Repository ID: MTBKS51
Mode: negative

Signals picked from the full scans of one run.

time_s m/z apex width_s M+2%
966 667.513 3.0e1 4 -
966 1043.566 3.0e1 7 -
966 832.628 2.9e1 10 -
966 1045.546 2.3e1 5 -
966 125.899 2.1e1 5 -
966 930.679 5.7e1 12 -
966 1016.557 4.5e1 14 -
966 170.831 3.4e1 4 -
966 135.895 2.3e1 4 -
966 1020.593 1.5e1 7 -
966 127.866 1.2e1 6 -
967 945.643 4.7e1 7 -
967 1031.568 2.8e1 7 -
967 861.595 1.9e1 6 -
967 496.099 1.8e1 3 -
967 909.680 3.4e1 3 -
967 1011.572 3.4e1 7 -
967 1010.536 1.9e1 10 -
967 671.468 1.8e1 5 -
968 1066.503 1.9e1 4 -
968 114.937 1.5e1 2 -
968 723.546 1.4e1 6 -
968 990.573 3.7e1 5 -
968 955.600 3.1e1 5 -
968 925.230 2.3e1 4 -
969 846.610 6.4e1 12 -
969 923.662 4.5e1 8 -
969 913.664 3.6e1 17 -
969 781.378 2.1e1 4 -
969 1036.719 1.4e1 4 -
969 406.271 5.3e1 18 -
969 117.928 4.7e1 4 -
969 781.625 3.4e1 4 -
969 793.613 2.6e1 6 -
969 657.413 2.2e1 6 -
970 886.679 6.1e1 6 -
970 117.923 5.2e1 27 -
970 200.856 5.1e1 16 -
970 943.650 4.8e1 10 -
970 1064.515 3.7e1 10 -
970 924.650 3.2e1 4 -
970 170.836 2.8e1 3 -
970 234.824 2.7e1 3 -
970 681.512 2.6e1 4 -
970 911.662 2.0e1 4 -
970 1078.538 1.9e1 4 -
970 936.626 1.9e1 4 -
970 948.664 1.7e1 4 -
970 155.869 1.7e1 12 -
970 136.890 6.5e1 43 -
970 221.842 5.6e1 6 -
970 575.449 4.4e1 5 -
970 1062.513 3.9e1 18 -
970 321.213 2.4e1 5 -
970 141.868 2.1e1 10 -
971 1042.559 4.3e1 12 -
971 153.869 3.7e1 11 -
971 671.492 3.0e1 8 -
971 1035.728 2.1e1 7 -
971 691.515 2.0e1 4 -
971 127.872 1.4e1 4 -
971 265.155 1.4e1 4 -
971 863.629 1.0e1 4 -
972 976.578 5.7e1 7 -
972 811.375 4.6e1 10 -
972 846.342 4.1e1 10 -
972 201.805 3.9e1 3 -
972 199.853 3.3e1 10 -
972 172.832 3.0e1 5 -
972 1051.527 2.7e1 9 -
972 809.379 6.1e1 17 -
972 918.683 5.4e1 12 -
972 946.654 3.6e1 6 -
972 935.662 2.0e1 4 -
973 656.502 4.8e1 5 -
973 979.578 3.3e1 5 -
973 170.830 1.9e1 5 -
973 884.654 1.3e1 6 -
973 112.983 5.7e1 4 -
973 774.388 2.8e1 3 -
973 1064.543 2.7e1 5 -
974 919.672 6.2e1 11 -
974 686.511 5.8e1 17 -
974 905.679 5.1e1 6 -
974 947.657 3.3e1 9 -
974 968.638 1.7e1 4 -
974 509.326 5.4e1 6 -
974 705.488 2.3e1 5 -
974 452.330 2.1e1 7 -
974 934.678 2.0e1 5 -
974 857.638 2.0e1 4 -
974 571.381 1.7e1 5 -
975 699.515 6.6e1 7 -
975 453.326 4.1e1 3 -
975 170.834 2.4e1 5 -
975 136.861 2.1e1 5 -
975 381.288 1.8e1 4 -
975 223.799 2.9e1 6 -
975 1006.585 2.2e1 11 -
975 761.605 1.5e1 4 -
